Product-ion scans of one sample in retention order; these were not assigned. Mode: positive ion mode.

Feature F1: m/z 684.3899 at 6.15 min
Strong [> 20 %] | 270.1875, 271.1870
Medium [5–20 %] | 437.1985, 250.1507, 438.1922, 439.1992, 159.0670, 202.1103, 328.7358, 269.1601, 285.8557, 271.2592, 171.0243, 228.9787

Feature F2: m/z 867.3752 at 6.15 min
Strong [> 20 %] | 453.1673, 454.1714, 455.1624
Medium [5–20 %] | 437.1896, 454.0485, 494.1716, 220.9705, 267.2634, 784.9430, 209.0847, 456.0359, 607.5662, 334.1170, 360.1866

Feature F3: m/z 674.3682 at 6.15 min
Strong [> 20 %] | 260.1649, 261.1716
Medium [5–20 %] | 437.2026, 438.1872, 439.2153, 239.8862, 258.1505, 115.0798, 286.1785, 123.0433, 438.2416, 136.1019, 468.1555, 286.2054

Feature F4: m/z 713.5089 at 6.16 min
Strong [> 20 %] | 299.3045, 437.1895, 282.2787, 117.0930, 300.3057
Medium [5–20 %] | 438.1943, 296.1971, 301.3102, 218.1987, 584.9766, 157.1200, 152.1712, 391.7784, 437.2968

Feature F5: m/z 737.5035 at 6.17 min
Strong [> 20 %] | 737.5006, 437.1956, 438.1935
Medium [5–20 %] | 175.1333, 409.0887, 646.0164, 555.8524, 184.0750, 486.3503, 323.3089, 439.1985, 468.3189, 644.0001, 130.0847

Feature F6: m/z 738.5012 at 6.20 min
Strong [> 20 %] | 437.1914, 738.5038
Medium [5–20 %] | 438.2044, 271.1736, 264.2332, 324.1603, 736.7351, 201.1165, 438.2944, 663.6613, 704.8917, 456.9539, 575.4855, 169.0127

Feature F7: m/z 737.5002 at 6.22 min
Strong [> 20 %] | 437.1936, 737.5040, 438.1921, 184.0774
Medium [5–20 %] | 439.1853, 324.1623, 112.1324, 323.3094, 237.9807, 460.0099, 330.9266, 436.9885, 324.1392, 429.2895

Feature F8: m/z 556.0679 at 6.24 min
Strong [> 20 %] | 149.0242, 284.2011, 167.0337, 421.1035, 273.9848, 271.9868, 283.9877, 285.9838, 285.0373
Medium [5–20 %] | 272.2026, 285.2017, 137.0231, 422.1092, 270.1847

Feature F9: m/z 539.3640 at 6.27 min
Strong [> 20 %] | 270.1863, 272.2012
Medium [5–20 %] | 271.1891, 273.2055
Weak [≤ 5 %] | 273.2505, 339.9850, 268.7765, 137.8863, 270.2842, 153.0208, 271.9207, 379.0448, 243.2382, 163.9653

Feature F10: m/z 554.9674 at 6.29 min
Strong [> 20 %] | 149.0243, 270.1847, 288.1947, 272.2007
Medium [5–20 %] | 137.0259, 167.0340, 421.1021, 271.9878, 284.2038, 362.0908, 150.0265, 232.0326, 159.0668, 270.2242

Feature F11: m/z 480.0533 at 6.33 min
Strong [> 20 %] | 209.0725, 197.0675, 149.0251, 327.0817
Medium [5–20 %] | 210.0798, 275.0822, 213.0929, 221.0883, 94.0362, 211.1098, 346.1110, 295.1586, 411.1088, 125.0968

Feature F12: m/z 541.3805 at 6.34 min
Strong [> 20 %] | 272.2010, 270.1863, 271.1877
Medium [5–20 %] | 273.9960, 217.0283, 253.1079, 196.1019, 187.0832, 359.1567, 258.1006, 273.2029, 336.8835, 408.3244, 374.0495

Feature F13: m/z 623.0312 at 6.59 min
Strong [> 20 %] | 623.0353, 477.9905, 540.0078, 558.0176, 314.2122, 455.9911, 395.9717, 333.9497, 328.2204, 475.9932, 414.9812
Medium [5–20 %] | 269.9309, 595.2181, 112.0631

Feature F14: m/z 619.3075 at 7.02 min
Strong [> 20 %] | 619.3123, 540.0056, 333.9420, 171.1358, 558.0156, 348.2111
Medium [5–20 %] | 270.9805, 394.0197, 372.0220, 476.0045, 319.2253, 325.2198, 227.9237, 329.9638

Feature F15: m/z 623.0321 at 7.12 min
Strong [> 20 %] | 623.0336, 540.0068, 558.0161, 476.0005, 413.9814, 415.9775, 477.9958, 541.0071, 265.0094, 558.0898, 341.2999, 420.9332, 559.0342, 292.9467

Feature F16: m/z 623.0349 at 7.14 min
Strong [> 20 %] | 540.0106, 623.0307, 475.9906, 558.0195, 455.9922, 415.9730, 477.9876, 416.9579, 309.9481, 195.0208, 220.8580, 291.0139, 363.2902, 394.0357

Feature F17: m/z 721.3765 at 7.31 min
Strong [> 20 %] | 525.2308, 721.3717, 577.5178, 526.2352, 578.5220, 719.4902, 291.2331, 371.2138, 133.0869
Medium [5–20 %] | 241.0142, 95.0840, 153.1314, 248.2175, 583.2322

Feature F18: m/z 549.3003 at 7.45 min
Strong [> 20 %] | 379.1687
Medium [5–20 %] | 380.1704, 291.2273, 233.1153, 135.0023, 95.0819, 351.1370, 166.1024, 215.0929, 371.2094, 448.2295, 187.1838, 260.1691, 292.2255

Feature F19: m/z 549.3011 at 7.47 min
Strong [> 20 %] | 379.1714, 380.1800
Medium [5–20 %] | 149.0193, 381.1699, 233.1135, 405.2454, 291.2443, 368.3503, 104.9935, 251.1258, 375.9700, 121.0687, 213.1161, 109.0616

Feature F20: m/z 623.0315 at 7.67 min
Strong [> 20 %] | 540.0045, 623.0342, 395.9641, 415.9774, 393.9666, 321.2357, 413.9884, 620.4449, 455.9867, 163.1519, 333.9463, 619.4294, 541.0011, 246.9291

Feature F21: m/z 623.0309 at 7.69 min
Strong [> 20 %] | 623.0356, 540.0009, 619.4355, 475.9934, 476.9969, 296.1607, 558.0345, 455.9963
Medium [5–20 %] | 618.2798, 621.4399, 171.0997, 510.2932, 185.0824, 509.2609

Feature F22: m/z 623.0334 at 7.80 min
Strong [> 20 %] | 540.0076, 623.0334, 393.9713, 619.4357, 351.2507, 477.9868, 321.2459, 396.9511, 395.9636, 442.2235, 455.9843, 125.0023, 619.3718, 558.0178

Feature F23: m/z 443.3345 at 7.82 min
Strong [> 20 %] | 443.3337, 283.2580
Medium [5–20 %] | 102.1076, 169.0644, 130.0641, 209.0671, 243.1760, 135.1086, 284.2645, 146.0594, 131.0931, 184.1557, 340.3254, 441.3293

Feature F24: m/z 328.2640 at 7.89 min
Strong [> 20 %] | 328.2639, 159.0681, 172.0778
Medium [5–20 %] | 326.2470, 184.0763, 173.0806, 185.0854, 242.1558, 186.0880, 160.0711
Weak [≤ 5 %] | 192.1610, 116.0557, 169.1059, 214.1390

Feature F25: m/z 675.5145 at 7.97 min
Strong [> 20 %] | 321.2397, 377.2672, 322.2415
Medium [5–20 %] | 378.2663, 319.2273, 125.0045, 421.2064, 323.2443, 250.1158, 378.2928, 396.3554, 324.2513, 379.1337, 381.2499

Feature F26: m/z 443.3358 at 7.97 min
Strong [> 20 %] | 443.3333
Medium [5–20 %] | 175.1509, 149.9649, 335.1733, 339.2157, 182.9520, 337.2634, 109.8790, 284.6904, 164.9379, 441.3504, 164.9901, 285.2811, 333.1509

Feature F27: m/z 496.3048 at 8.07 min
Strong [> 20 %] | 260.1629, 142.9456, 140.0726
Medium [5–20 %] | 162.0517, 416.7344, 289.2125, 494.4580, 105.0837, 260.3153, 471.2350, 161.0989, 261.1707, 139.1073, 367.7936

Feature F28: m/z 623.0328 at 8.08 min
Strong [> 20 %] | 623.0383, 540.0073, 393.9757, 558.0167, 455.9828, 168.0096, 224.9205, 564.3665, 377.2647, 243.2905, 269.0271, 476.0025, 332.9764, 559.0119

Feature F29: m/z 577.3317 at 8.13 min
Strong [> 20 %] | 407.1989, 379.1703
Medium [5–20 %] | 408.2084, 380.1754, 381.1685, 233.1121, 137.0962, 107.9704, 249.1423, 235.1285, 243.1390, 184.1019, 104.9930, 130.0620

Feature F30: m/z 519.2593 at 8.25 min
Strong [> 20 %] | 519.2571
Medium [5–20 %] | 363.1724, 107.0860, 303.1625, 349.2355, 300.2553, 343.2214, 345.3237, 364.1744, 140.9609, 243.0085, 367.2638, 252.0496, 253.0889

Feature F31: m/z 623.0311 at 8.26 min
Strong [> 20 %] | 623.0283, 540.0031, 475.9906, 558.0206, 124.0041, 477.9804, 621.4240, 457.9784, 61.0612, 184.0774, 574.4699, 106.9688, 211.1676, 285.9560

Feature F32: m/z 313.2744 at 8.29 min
Strong [> 20 %] | 175.0624, 188.0703, 186.0561, 189.0749, 146.0627, 257.2650
Medium [5–20 %] | 92.0823, 132.0455, 158.0607, 157.0501, 147.0668, 161.0436, 109.1032, 216.1004

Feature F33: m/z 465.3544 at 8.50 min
Strong [> 20 %] | 465.3522, 368.3549, 353.2321, 102.0930
Medium [5–20 %] | 107.9641, 201.0290, 115.0497, 281.0494, 166.9876, 310.1873, 175.1140, 184.9496, 311.2974, 239.1536

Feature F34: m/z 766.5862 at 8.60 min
Strong [> 20 %] | 409.2923, 410.2976, 184.0728
Medium [5–20 %] | 406.3056, 99.1169, 411.2995, 762.6122, 164.0110, 408.9557
Weak [≤ 5 %] | 265.2588, 149.1044, 251.1323, 627.5348, 412.1940

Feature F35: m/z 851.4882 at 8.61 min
Strong [> 20 %] | 379.2827, 380.2835
Medium [5–20 %] | 792.5916, 405.3017, 427.1795, 264.2817, 261.1436, 661.4357, 142.9528, 379.3465, 751.5552, 371.1869, 163.9067, 162.9055

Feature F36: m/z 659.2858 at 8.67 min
Strong [> 20 %] | 659.2887
Medium [5–20 %] | 639.3049, 250.2479, 219.1774, 89.0687, 657.4083, 639.3415, 227.2072, 105.0695, 136.0600, 419.2340, 526.1821, 308.1812, 199.1452

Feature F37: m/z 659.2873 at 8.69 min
Strong [> 20 %] | 659.2842
Medium [5–20 %] | 495.2635, 379.2768, 639.3106, 632.1012, 119.0866, 87.0411, 383.2085, 233.1937, 246.9163, 307.2745, 413.1187, 135.0024, 470.3596

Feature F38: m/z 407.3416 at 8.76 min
Strong [> 20 %] | 407.3425
Medium [5–20 %] | 264.2715, 125.9977, 252.2264, 109.1011, 124.0882, 172.0003, 369.3927, 125.0006, 184.0748, 81.0680, 166.0618, 308.9318, 86.1052

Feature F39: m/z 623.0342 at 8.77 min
Strong [> 20 %] | 540.0021, 623.0309, 283.2609, 373.9587, 477.9861, 264.2719, 331.9560, 221.8931, 389.8365, 415.9745, 323.1834, 620.9706, 124.9378, 414.2952

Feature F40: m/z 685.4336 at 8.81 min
Strong [> 20 %] | 685.4364, 184.0733
Medium [5–20 %] | 239.2368, 470.3944, 341.1956, 133.0923, 261.1693, 272.7638, 177.1129, 404.2860, 354.0782, 519.3856, 204.0648, 210.8848

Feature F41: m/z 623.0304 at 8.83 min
Strong [> 20 %] | 623.0316, 540.0023, 339.2869, 283.2657, 475.9901, 309.9591, 264.2689, 540.0922, 140.9870, 282.0002, 558.1366, 260.0621, 459.3240, 572.9421

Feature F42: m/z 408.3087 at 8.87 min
Strong [> 20 %] | 264.2681, 182.0849, 184.0715, 81.0699, 123.1138, 133.0900, 164.0061, 95.0375, 168.0839, 88.1033, 221.0857, 136.0763, 178.1152, 77.0038

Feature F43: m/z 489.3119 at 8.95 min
Strong [> 20 %] | 489.3118, 307.1039
Medium [5–20 %] | 301.2104, 327.3170, 367.1460, 107.0470, 267.0649, 363.1716, 125.0979, 371.1486, 443.3614, 137.0915, 249.2144, 129.0506

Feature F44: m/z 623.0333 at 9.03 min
Strong [> 20 %] | 623.0332, 540.0076, 264.2703, 393.9704, 290.9262, 415.9720, 477.9908, 381.3032, 475.9917, 494.0261, 531.3738, 395.3199, 229.9304, 293.1343

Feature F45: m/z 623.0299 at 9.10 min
Strong [> 20 %] | 540.0062, 623.0287, 478.0027, 264.2714, 355.1851, 558.0201, 331.9626, 393.9682, 413.9736, 381.2961, 335.1769
Medium [5–20 %] | 541.0122, 252.2719, 339.2959

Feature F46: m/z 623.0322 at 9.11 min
Strong [> 20 %] | 540.0057, 623.0316, 282.2772, 558.0123, 621.4320, 393.9735, 477.9926, 283.2814, 413.9873, 541.0112
Medium [5–20 %] | 264.2709, 265.2697, 125.9904, 499.5722

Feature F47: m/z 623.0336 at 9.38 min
Strong [> 20 %] | 540.0048, 623.0322, 264.2679, 393.9708, 477.9822, 619.3615, 558.0295, 255.9305, 475.9962, 395.9794, 620.3914, 247.1288, 212.2234, 220.1790

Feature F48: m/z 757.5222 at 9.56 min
Strong [> 20 %] | 184.0744
Medium [5–20 %] | 186.1230, 242.2881
Weak [≤ 5 %] | 515.3269, 203.1260, 87.0467, 215.1380, 699.5825, 175.1383, 273.1875, 178.1098, 117.0952, 755.0582, 244.1691

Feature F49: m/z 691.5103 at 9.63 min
Strong [> 20 %] | 691.5090, 689.4857, 551.5034
Medium [5–20 %] | 409.2596, 353.2308, 688.4496, 689.6231, 410.2706, 688.6276, 135.1131, 321.2313, 237.1104, 648.4036, 184.0741

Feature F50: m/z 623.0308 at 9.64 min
Strong [> 20 %] | 540.0045, 623.0316, 477.9901, 393.9700
Medium [5–20 %] | 475.9935, 282.2726, 264.2704, 541.0010, 331.9560, 621.4217, 560.0131, 455.9988, 606.6088, 321.3168

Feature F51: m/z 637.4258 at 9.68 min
Strong [> 20 %] | 637.4277, 590.5900
Medium [5–20 %] | 477.3259, 635.4810, 495.3138, 329.2514, 602.5959, 337.2813, 635.3632, 207.2058, 294.9605, 491.4214, 608.3198, 265.2680

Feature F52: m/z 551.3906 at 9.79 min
Strong [> 20 %] | 551.3929, 363.2492, 264.2692, 335.2195, 381.2675, 353.2253, 211.1319
Medium [5–20 %] | 193.1182, 147.0241, 401.2816, 265.2744, 282.2806, 285.3010, 325.1553

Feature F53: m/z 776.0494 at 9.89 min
Strong [> 20 %] | 175.1329, 117.0936, 186.1226, 184.0734, 772.6165, 215.1441, 273.1890, 233.1732, 505.3440, 291.2225, 222.1156, 563.3764, 175.1686, 87.0468

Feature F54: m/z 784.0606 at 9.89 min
Strong [> 20 %] | 184.0736, 233.1751, 186.1253, 175.1339
Medium [5–20 %] | 117.0929, 185.0766, 264.2433, 115.0776, 781.6079, 75.9470, 215.1448, 487.3197, 670.0276, 723.4870

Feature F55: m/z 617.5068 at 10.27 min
Strong [> 20 %] | 617.5062, 264.2674, 540.0063, 261.1690, 288.8440, 211.0895, 573.1270, 204.9799, 87.0415, 97.1045, 323.1831, 375.3726, 203.1766, 289.2157

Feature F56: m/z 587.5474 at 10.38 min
Strong [> 20 %] | 587.5474
Medium [5–20 %] | 107.0552, 280.2303, 98.0569, 280.2702, 585.6442, 276.9621, 173.9794, 235.1192, 314.2794, 372.3058, 165.0972, 510.2743, 548.4575

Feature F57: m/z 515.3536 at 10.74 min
Strong [> 20 %] | 515.3533
Medium [5–20 %] | 146.1576, 283.7953, 124.1480, 474.3426, 241.1775, 184.8874, 283.2626, 109.1010, 181.9529, 257.2581, 354.8112, 88.0752, 320.1457

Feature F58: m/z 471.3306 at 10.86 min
Strong [> 20 %] | 471.3286
Medium [5–20 %] | 215.0910, 199.0918, 301.2067, 381.8125, 456.4354, 256.1689, 458.9104, 469.3467, 189.0159, 428.2768, 265.8090, 316.7969, 318.7813

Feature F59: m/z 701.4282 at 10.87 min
Strong [> 20 %] | 184.0736, 701.4281, 264.2679
Medium [5–20 %] | 645.5510, 142.1246, 520.5113, 643.5404, 95.0859, 400.2551, 242.2820, 79.0405, 282.2915, 191.0713, 589.5281

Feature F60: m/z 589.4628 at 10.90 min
Strong [> 20 %] | 587.5502, 587.6287
Medium [5–20 %] | 581.6639, 312.1972, 136.1228, 117.0887, 527.4673, 421.2353, 118.0932, 307.2888, 365.2178, 369.3550, 109.0265, 123.0807

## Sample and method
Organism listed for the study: Homo sapiens
MS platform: maXis
Preparation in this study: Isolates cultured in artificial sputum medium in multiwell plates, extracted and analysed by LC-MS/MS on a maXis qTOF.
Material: culture
Medium: artificial sputum medium
Dataset: CF Strains ASM Media
